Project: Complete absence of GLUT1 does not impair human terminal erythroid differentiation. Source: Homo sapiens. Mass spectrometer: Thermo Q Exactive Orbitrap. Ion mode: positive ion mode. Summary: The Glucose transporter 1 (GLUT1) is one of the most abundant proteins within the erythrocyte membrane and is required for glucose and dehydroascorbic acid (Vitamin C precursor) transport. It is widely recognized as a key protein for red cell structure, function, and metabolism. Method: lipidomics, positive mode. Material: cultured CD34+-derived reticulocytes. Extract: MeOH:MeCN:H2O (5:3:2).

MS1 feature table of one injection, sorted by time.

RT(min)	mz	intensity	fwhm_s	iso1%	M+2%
0.14	213.160	1.0e4	5	-	-
0.14	192.113	9.0e3	8	-	-
0.15	166.123	8.0e3	6	-	-
0.16	144.032	8.9e3	5	-	-
0.36	281.174	1.4e5	8	-	-
0.36	472.000	1.3e5	6	-	-
0.38	429.081	1.3e5	4	-	-
0.38	299.158	1.1e5	14	-	-
0.38	441.225	8.6e4	15	-	-
0.38	156.076	7.9e4	9	-	-
0.40	147.113	1.5e5	29	-	-
0.40	323.184	1.1e5	5	-	-
0.40	305.172	7.9e4	5	-	-
0.40	272.017	5.9e4	14	-	-
0.40	307.188	4.9e4	9	-	-
0.42	261.110	1.1e5	6	-	-
0.42	288.948	9.8e4	33	-	-
0.42	505.199	9.3e4	14	-	-
0.44	601.137	1.1e5	5	-	-
0.44	681.104	9.6e4	5	-	-
0.44	203.107	7.5e4	5	-	-
0.44	309.204	4.0e4	9	-	-
0.49	177.091	3.6e4	9	-	-
0.49	281.210	3.1e4	5	-	-
0.49	211.133	2.5e4	8	-	-
0.51	423.214	1.2e5	9	-	-
0.51	435.235	7.5e4	7	-	-
0.51	426.986	6.9e4	18	-	-
0.51	267.195	5.3e4	12	-	-
0.51	337.235	2.7e4	5	-	-
0.51	524.964	2.4e4	7	-	-
0.51	180.087	2.2e4	7	-	-
0.51	240.976	2.2e4	7	-	-
0.53	154.120	1.5e5	17	-	-
0.53	387.180	1.5e5	4	-	-
0.53	193.122	1.2e5	4	-	-
0.53	409.162	9.2e4	4	-	-
0.53	289.161	3.8e4	7	-	-
0.53	228.983	3.0e4	7	-	-
0.55	419.266	1.5e5	8	-	-
0.55	233.054	6.4e4	8	-	-
0.55	288.992	4.6e4	8	-	-
0.55	206.027	4.3e4	36	-	-
0.55	241.036	4.2e4	75	-	-
0.55	179.035	4.0e4	8	-	-
0.55	368.242	3.5e4	7	-	-
0.55	563.922	2.7e4	30	-	-
0.55	227.106	2.3e4	6	-	-
0.57	449.111	1.5e5	7	-	-
0.57	259.169	1.4e5	5	-	-
0.57	403.293	1.4e5	5	-	-
0.57	234.052	7.9e4	8	-	-
0.57	381.311	7.5e4	5	-	-
0.57	379.929	2.8e4	7	-	-
0.57	444.960	2.4e4	7	-	-
0.59	223.064	1.5e5	6	-	-
0.59	179.107	1.5e5	8	-	-
0.59	439.364	1.5e5	6	-	-
0.59	279.193	1.3e5	6	-	-
0.59	278.188	1.1e5	6	-	-
0.59	295.227	5.4e4	10	-	-
0.62	175.112	1.3e5	8	-	-
0.62	338.232	6.8e4	4	-	-
0.62	599.390	6.5e4	6	-	-
0.62	335.219	6.3e4	14	-	-
0.62	277.216	4.3e4	12	-	-
0.62	380.256	2.7e4	10	-	-
0.64	377.199	1.3e5	6	-	-
0.64	181.093	1.2e5	5	-	-
0.64	503.222	1.2e5	5	-	-
0.64	455.050	1.1e5	6	-	-
0.64	441.073	1.1e5	5	-	-
0.64	517.051	9.8e4	5	-	-
0.64	418.165	9.4e4	5	-	-
0.64	457.047	8.7e4	5	-	-
0.64	136.122	7.6e4	5	-	-
0.64	413.065	6.8e4	5	-	-
0.64	418.224	6.2e4	8	-	-
0.64	563.077	5.4e4	5	-	-
0.64	417.118	4.5e4	6	-	-
0.64	564.921	2.9e4	28	-	-
0.64	429.040	2.9e4	19	-	-
0.64	471.024	2.7e4	5	-	-
0.64	986.234	2.7e4	82	-	-
0.66	462.306	1.4e5	5	-	-
0.66	443.225	1.4e5	6	44	-
0.66	402.248	1.3e5	5	-	-
0.66	706.335	1.2e5	6	-	-
0.66	420.259	1.2e5	5	-	-
0.66	424.110	1.2e5	5	-	-
0.66	383.180	9.2e4	6	-	-
0.66	443.275	9.1e4	9	-	-
0.66	418.115	8.2e4	6	-	-
0.66	383.217	6.6e4	5	-	-
0.66	393.167	6.0e4	5	-	-
0.66	219.138	4.3e4	8	-	-
0.66	465.100	4.1e4	6	-	-
0.66	128.107	3.9e4	138	-	-
0.66	415.118	3.3e4	5	-	-
0.66	509.007	2.7e4	31	-	-
